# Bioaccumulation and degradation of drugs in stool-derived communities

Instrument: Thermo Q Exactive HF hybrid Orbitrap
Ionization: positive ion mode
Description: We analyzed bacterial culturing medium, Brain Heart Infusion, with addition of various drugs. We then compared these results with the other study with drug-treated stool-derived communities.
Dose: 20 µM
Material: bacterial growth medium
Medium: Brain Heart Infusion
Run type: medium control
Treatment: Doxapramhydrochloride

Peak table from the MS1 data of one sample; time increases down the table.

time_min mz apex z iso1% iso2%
0.65 273.1810 1.8e6 - - -
0.65 453.3075 1.2e6 - - -
0.65 124.0759 4.3e6 - - -
0.65 146.0601 2.7e6 - - -
0.65 115.0504 2.1e6 - - -
0.65 292.1036 1.2e6 - - -
0.66 339.1374 2.5e6 - - -
0.66 160.0970 2.0e6 - - -
0.66 186.0761 1.4e6 - - -
0.66 456.0523 1.2e6 - - -
0.67 273.9502 4.2e6 - - -
0.67 204.1232 1.9e6 - - -
0.68 305.1708 2.8e6 - - -
0.68 126.0915 1.2e6 - - -
0.69 301.1184 1.3e6 - - -
0.69 361.0484 8.1e5 - - -
0.69 236.9627 4.3e6 - - -
0.69 217.9773 2.6e6 - - -
0.69 108.0447 1.5e6 - - -
0.69 437.2911 1.2e6 - - -
0.69 194.1733 1.1e6 - - -
0.69 104.0710 1.1e6 - - -
0.69 236.0952 9.9e5 - - -
0.69 378.0383 9.9e5 - - -
0.70 149.0710 2.9e6 - - -
0.70 117.0059 2.5e6 - - -
0.70 128.5139 2.3e6 - - -
0.70 379.2666 2.1e6 - - -
0.70 94.8101 2.0e6 - - -
0.70 379.2097 1.5e6 - - -
0.70 421.2445 1.2e6 - - -
0.70 204.0868 1.1e6 - - -
0.70 379.1033 1.0e6 - - -
0.70 95.0591 9.3e5 - - -
0.70 233.0956 8.6e5 - - -
0.70 163.0866 8.0e5 - - -
0.70 108.0008 8.0e5 - - -
0.70 95.0607 7.6e5 - - -
0.70 177.1022 7.0e5 - - -
0.70 218.9755 6.6e5 - - -
0.70 180.9419 5.4e5 - - -
0.70 224.1395 4.9e5 - - -
0.70 151.0867 4.2e5 - - -
0.71 547.2798 6.2e5 - - -
0.71 250.1550 5.9e5 - - -
0.71 333.0564 4.7e5 - - -
0.71 154.0863 3.3e6 - - -
0.71 207.1856 2.3e6 - - -
0.71 199.9754 1.6e6 - - -
0.71 220.9763 1.5e6 - - -
0.71 379.2603 1.2e6 - - -
0.71 188.0918 1.1e6 - - -
0.71 241.0820 9.8e5 - - -
0.71 226.0120 6.1e5 - - -
0.71 358.2338 5.2e5 - - -
0.72 79.0100 2.9e6 - - -
0.72 208.0969 1.1e6 - - -
0.72 156.1020 3.6e5 - - -
0.72 384.2496 3.5e5 - - -
0.72 227.1391 3.9e6 1 11 -
0.72 168.0631 2.8e6 - - -
0.72 169.9774 5.1e5 - - -
0.72 278.0144 4.4e5 - - -
0.73 173.1285 4.1e6 - - -
0.73 122.0966 3.4e6 - - -
0.73 128.0707 1.9e6 - - -
0.73 180.1593 1.6e6 - - -
0.73 229.1548 1.5e6 - - -
0.73 259.1654 1.4e6 - - -
0.73 241.1699 1.4e6 - - -
0.73 263.9988 1.3e6 - - -
0.73 198.1127 9.2e5 - - -
0.73 296.0330 6.9e5 - - -
0.73 368.9026 6.3e5 - - -
0.73 222.9718 4.6e5 - - -
0.73 79.0044 3.7e5 - - -
0.73 191.1391 3.5e5 - - -
0.74 138.0914 3.3e6 - - -
0.74 201.1234 1.6e6 - - -
0.74 370.2336 1.3e6 - - -
0.74 511.2553 1.2e6 1 35 -
0.74 342.0748 1.1e6 - - -
0.74 309.1557 1.0e6 - - -
0.74 301.0481 1.0e6 - - -
0.74 213.1024 1.0e6 - - -
0.74 331.9153 9.9e5 - - -
0.74 223.9884 7.2e5 - - -
0.74 296.0693 6.6e5 - - -
0.74 237.1234 6.5e5 - - -
0.74 227.0114 6.5e5 - - -
0.74 301.1758 6.4e5 - - -
0.74 142.0864 5.3e5 - - -
0.74 282.1451 5.0e5 - - -
0.74 241.0272 4.7e5 - - -
0.74 143.9592 4.2e5 - - -
0.74 196.0969 4.2e5 - - -
0.74 154.0474 3.7e5 - - -
0.74 176.1183 3.6e5 - - -
0.75 146.9804 3.2e6 - - -
0.75 79.0265 2.7e6 - - -
0.75 111.0205 9.6e5 - - -
0.75 239.1390 6.9e5 - - -
0.75 288.1344 6.1e5 - - -
0.75 132.0657 6.0e5 - - -
0.75 113.0712 3.3e5 - - -
0.75 156.0656 3.5e6 1 10 -
0.75 174.0762 2.1e6 - - -
0.75 110.5220 4.8e5 - - -
0.76 205.1700 4.3e6 1 13 -
0.76 180.9899 2.0e6 - - -
0.76 159.1129 1.4e6 - - -
0.76 139.9880 1.4e6 - - -
0.76 296.1353 8.8e5 - - -
0.76 212.0918 6.5e5 - - -
0.76 439.1323 6.0e5 - - -
0.76 195.1229 4.1e5 - - -
0.76 112.0760 3.9e5 - - -
0.76 441.9993 3.5e5 - - -
0.76 251.1854 3.3e5 - - -
0.77 227.1543 4.0e6 1 17 -
0.77 138.9954 3.4e6 - - -
0.77 328.9155 1.8e6 1 18 19
0.77 200.9958 1.4e6 - - -
0.77 317.0302 1.1e6 - - -
0.77 287.8889 1.1e6 - - -
0.77 291.1551 1.1e6 - - -
0.77 141.0740 7.8e5 - - -
0.77 181.9883 7.6e5 - - -
0.77 140.9958 7.1e5 - - -
0.77 358.0568 7.0e5 - - -
0.77 335.0322 5.2e5 - - -
0.77 283.1653 4.8e5 - - -
0.77 345.0792 4.5e5 - - -
0.77 267.0429 3.8e5 - - -
0.77 225.1424 3.6e5 - - -
0.77 185.9889 3.4e5 - - -
0.77 305.8994 5.5e5 - - -
0.77 109.0226 3.8e5 - - -
0.77 103.9561 3.4e5 - - -
0.78 79.0094 2.1e6 - - -
0.78 158.0813 2.1e6 - - -
0.78 180.1019 9.5e5 - - -
0.78 252.1230 6.6e5 - - -
0.78 235.1078 6.1e5 - - -
0.78 291.1342 6.0e5 - - -
0.78 139.9633 5.8e5 - - -
0.78 269.1134 4.6e5 - - -
0.78 123.0476 4.2e5 - - -
0.78 111.0555 3.9e5 - - -
0.79 176.0918 2.2e6 - - -
0.79 186.9810 1.6e6 - - -
0.79 183.9891 1.5e6 - - -
0.79 247.1077 8.6e5 - - -
0.79 70.0656 7.0e5 - - -
0.79 130.1591 6.5e5 - - -
0.79 327.1552 5.9e5 - - -
0.79 359.2655 5.8e5 - - -
0.79 376.0590 4.2e5 - - -
0.79 455.2867 4.2e5 - - -
0.79 227.9954 3.9e5 - - -
0.79 319.1402 3.4e5 - - -
0.79 98.5124 3.3e6 - - -
0.79 336.1897 8.1e5 - - -
0.79 425.9726 8.0e5 - - -
0.79 238.1074 7.7e5 - - -
0.79 261.1446 7.7e5 - - -
0.79 236.0530 4.6e5 - - -
0.80 234.1338 6.7e5 - - -
0.80 171.1129 3.7e5 - - -
0.80 178.0863 3.6e5 - - -
0.80 287.1967 3.3e5 - - -
0.81 185.0970 4.3e6 1 10 -
0.81 257.1497 1.9e6 1 11 -
0.81 130.0864 1.9e6 - - -
0.81 110.0651 1.8e6 - - -
0.81 197.0922 1.6e6 - - -
0.81 168.1132 1.6e6 - - -
0.81 321.0695 1.4e6 - - -
0.81 280.0432 1.1e6 - - -
0.81 441.2710 1.0e6 1 23 -
0.81 211.1265 9.7e5 - - -
0.81 255.1340 8.8e5 - - -
0.81 210.1125 7.8e5 - - -
0.81 89.5071 6.8e5 - - -
0.81 123.0967 3.9e5 - - -
0.81 184.9856 3.4e6 - - -
0.81 159.9692 2.3e6 - - -
0.81 113.9639 1.9e6 - - -
0.81 252.1496 1.4e6 1 27 -
0.81 437.1169 1.4e6 1 29 -
0.81 97.9691 1.4e6 - - -
0.81 271.1653 1.3e6 1 18 -
0.81 423.1032 1.1e6 1 32 -
0.81 493.2657 1.0e6 1 30 -
0.81 194.1038 6.1e5 - - -
0.81 366.2005 4.2e5 - - -
0.81 464.1283 4.1e5 - - -
0.81 270.0173 3.8e5 - - -
0.81 268.1294 3.7e5 - - -
0.81 175.1190 3.7e5 - - -
0.81 293.1483 3.6e5 - - -
0.81 136.0758 3.6e5 - - -
0.81 287.1602 3.5e5 - - -
0.82 245.1497 1.7e6 - - -
0.82 266.1654 1.3e6 1 21 -
0.82 224.0118 8.1e5 - - -
0.82 279.1336 6.5e5 - - -
0.82 294.0536 6.1e5 - - -
0.82 153.1023 5.2e5 - - -
0.82 396.2129 4.7e5 - - -
0.82 267.1327 4.3e5 - - -
0.82 387.0883 4.1e5 - - -
0.83 307.9789 3.4e5 - - -
0.83 152.1435 3.3e5 - - -
0.83 113.0348 8.8e5 - - -
0.83 328.1768 8.5e5 - - -
0.83 129.0660 7.6e5 - - -
0.83 187.1078 6.7e5 - - -
0.83 249.0057 4.5e5 - - -
0.83 274.2742 3.6e5 - - -
0.83 237.1346 3.4e5 - - -
0.84 340.0593 9.6e5 - - -
0.84 192.0768 5.4e5 - - -
0.84 439.9841 3.3e5 - - -
0.85 344.2182 2.8e6 1 21 -
0.85 299.0326 1.8e6 1 10 -
0.85 285.0168 1.8e6 - - -
0.85 254.1500 8.4e5 - - -
0.85 480.1547 8.3e5 1 21 -
0.85 143.0816 7.8e5 - - -
0.85 337.1397 5.9e5 - - -
0.85 223.1806 5.5e5 - - -
0.85 305.1133 5.1e5 - - -
0.85 241.1184 3.8e5 - - -
0.85 282.0539 3.5e5 - - -
0.85 219.1744 3.3e5 - - -
0.85 88.1126 4.8e6 - - -
0.85 197.1109 2.4e6 - - -
0.85 115.0868 1.7e6 - - -
0.85 172.0969 1.4e6 - - -
0.85 192.0690 1.3e6 1 17 -
0.85 328.0592 1.3e6 1 16 -
0.85 398.0219 1.2e6 - - -
0.85 152.0707 1.2e6 - - -
0.85 326.0434 1.2e6 - - -
0.85 266.0903 1.1e6 - - -
0.85 466.1404 1.0e6 1 29 -
0.85 280.0375 7.3e5 - - -
0.85 255.1705 6.1e5 - - -
0.85 239.1027 4.2e5 - - -
0.85 252.0844 4.2e5 - - -
0.85 179.0793 3.7e5 - - -
0.85 128.1072 3.7e5 - - -
0.86 477.2437 1.3e6 1 19 -
0.86 509.1813 1.2e6 1 22 -
0.86 284.1007 5.8e5 - - -
0.86 285.1446 4.0e5 - - -
0.86 360.0186 3.9e5 - - -
0.86 579.1430 3.7e5 - - -
0.87 136.0619 3.7e6 1 6 -
0.87 74.5233 8.7e5 - - -
0.87 368.2182 3.3e5 - - -
0.87 99.0556 3.0e6 - - -
0.87 323.0802 1.9e6 - - -
0.87 268.1657 1.5e6 - - -
0.87 116.1436 1.4e6 - - -
0.87 245.0958 1.2e6 - - -
0.87 481.1388 6.4e5 - - -
0.88 60.0450 3.4e6 - - -
0.88 170.0813 1.8e6 1 11 -
0.88 141.1023 8.1e5 - - -
0.88 74.5247 6.0e5 - - -
0.88 324.0935 3.7e5 - - -
0.89 470.2616 1.5e6 1 30 -
0.89 524.1806 1.0e6 1 30 -
0.89 455.2616 9.2e5 1 26 -
0.89 230.1399 7.2e5 - - -
0.89 491.2593 7.0e5 1 27 -
0.89 209.1286 6.8e5 - - -
0.89 113.1076 6.6e5 - - -
0.89 369.0859 5.0e5 - - -
0.89 141.0660 4.0e5 - - -
0.89 375.0673 3.8e5 - - -
0.89 183.0952 3.1e6 - - -
0.89 257.1650 1.6e6 1 17 -
0.89 79.0249 8.4e5 - - -
0.89 233.1033 7.4e5 - - -
0.89 539.2396 6.6e5 1 22 -
0.89 262.1301 5.4e5 - - -
0.90 114.0552 3.8e6 - - -
0.90 243.1486 3.5e6 - - -
0.90 263.1223 1.1e6 - - -
0.90 469.2775 6.1e5 - - -
0.90 523.1963 3.6e5 - - -
0.91 338.0800 2.9e6 - - -
0.91 131.0817 2.1e6 - - -
0.91 177.1387 9.4e5 - - -
0.91 379.1064 8.3e5 - - -
0.91 127.0504 5.3e5 - - -
0.91 539.1799 7.0e5 - - -
0.91 154.1591 4.7e5 - - -
0.92 274.1186 6.1e5 - - -
0.92 538.1965 5.4e5 - - -
0.93 261.1270 3.9e6 - - -
0.93 282.1199 1.8e6 - - -
0.93 201.9910 1.3e6 - - -
0.93 210.1144 1.2e6 - - -
0.93 238.1188 8.9e5 - - -
0.93 193.0878 5.2e5 - - -
0.93 339.0833 4.7e5 - - -
0.93 487.2589 3.8e5 - - -
0.93 153.0633 3.8e5 - - -
0.93 249.1446 3.4e5 - - -
0.94 238.1339 1.5e6 - - -
0.94 215.0698 9.4e5 - - -
0.94 249.1346 9.3e5 - - -
0.94 105.0702 8.1e5 - - -
0.94 163.0866 6.9e5 - - -
0.94 199.0871 6.2e5 - - -
0.94 266.0516 3.7e5 - - -
0.94 144.0809 5.6e5 - - -
0.94 175.1231 4.7e5 - - -
0.94 516.1640 4.6e5 - - -
0.94 216.0769 3.7e5 - - -
0.95 116.0708 3.1e6 1 7 -
0.95 342.0751 8.6e5 - - -
0.95 501.1640 3.5e5 - - -
0.96 204.0868 3.6e6 1 9 -
0.96 129.0660 7.3e5 - - -
0.96 192.0879 6.3e5 - - -
0.96 337.0960 5.4e5 - - -
0.96 86.0968 4.6e6 - - -
0.96 182.0812 2.6e6 - - -
0.96 226.1267 1.4e6 - - -
0.96 285.0169 1.0e6 - - -
0.96 326.0435 7.7e5 - - -
0.96 164.0706 5.7e5 - - -
0.96 280.0379 4.6e5 - - -
0.96 383.1013 3.3e5 - - -
0.97 204.1231 4.0e6 1 11 -
0.97 294.1182 2.5e6 1 14 -
0.97 226.0686 1.9e6 - - -
0.97 72.0813 1.8e6 - - -
0.97 209.1649 1.6e6 1 14 -
0.97 315.0638 1.2e6 - - -
0.97 244.1524 1.1e6 - - -
0.97 202.1074 8.9e5 - - -
0.97 515.1801 7.5e5 1 32 -
0.97 483.2428 7.4e5 - - -
0.97 223.1441 6.8e5 - - -
0.97 283.1089 6.0e5 - - -
0.97 258.0739 5.8e5 - - -
0.97 162.0761 5.1e5 - - -
0.97 265.1178 4.8e5 - - -
0.97 270.0949 4.8e5 - - -
0.97 449.2164 4.6e5 - - -
0.98 158.1177 1.2e6 - - -
0.98 120.0657 5.6e5 - - -
0.98 493.1480 5.2e5 - - -
0.98 485.2765 4.4e5 - - -
0.98 505.2749 1.2e6 1 20 -
0.98 265.0006 1.2e6 - - -
0.98 151.0424 8.6e5 - - -
0.98 306.0272 4.9e5 - - -
0.99 190.1074 2.8e6 1 10 -
0.99 280.1059 2.3e6 - - -
0.99 287.2078 1.4e6 1 14 -
0.99 269.1497 8.8e5 - - -
0.99 60.5369 7.1e5 - - -
0.99 483.2932 5.5e5 - - -
0.99 60.5378 5.1e5 - - -
1.00 133.1054 1.3e6 - - -
1.00 85.0400 1.2e6 - - -
1.00 371.0536 6.5e5 - - -
1.00 133.0319 5.9e5 - - -
1.00 455.1226 5.0e5 - - -
1.00 200.1394 4.5e5 - - -
1.00 470.1696 3.9e5 - - -
1.00 300.1919 1.1e6 1 18 -
1.00 414.0960 9.7e5 - - -
1.00 100.0396 5.1e5 - - -
1.00 107.0606 4.5e5 - - -
1.00 164.0740 4.3e5 - - -
1.01 356.2181 3.4e6 - - -
1.01 197.1286 2.6e6 1 13 -
1.01 154.9903 2.1e6 - - -
1.01 200.0919 1.1e6 - - -
1.01 157.0972 1.1e6 - - -
1.01 231.9904 1.0e6 - - -
1.01 205.0643 8.9e5 - - -
1.01 249.1235 7.4e5 - - -
1.01 174.0761 7.3e5 - - -
1.01 233.0591 6.1e5 - - -
1.01 345.0382 5.4e5 - - -
1.01 268.1180 4.9e5 - - -
1.01 173.0921 4.7e5 - - -
1.02 169.0795 2.4e6 - - -
1.02 129.1024 2.2e6 - - -
1.02 398.0646 1.6e6 1 18 13
1.02 224.1182 8.8e5 - - -
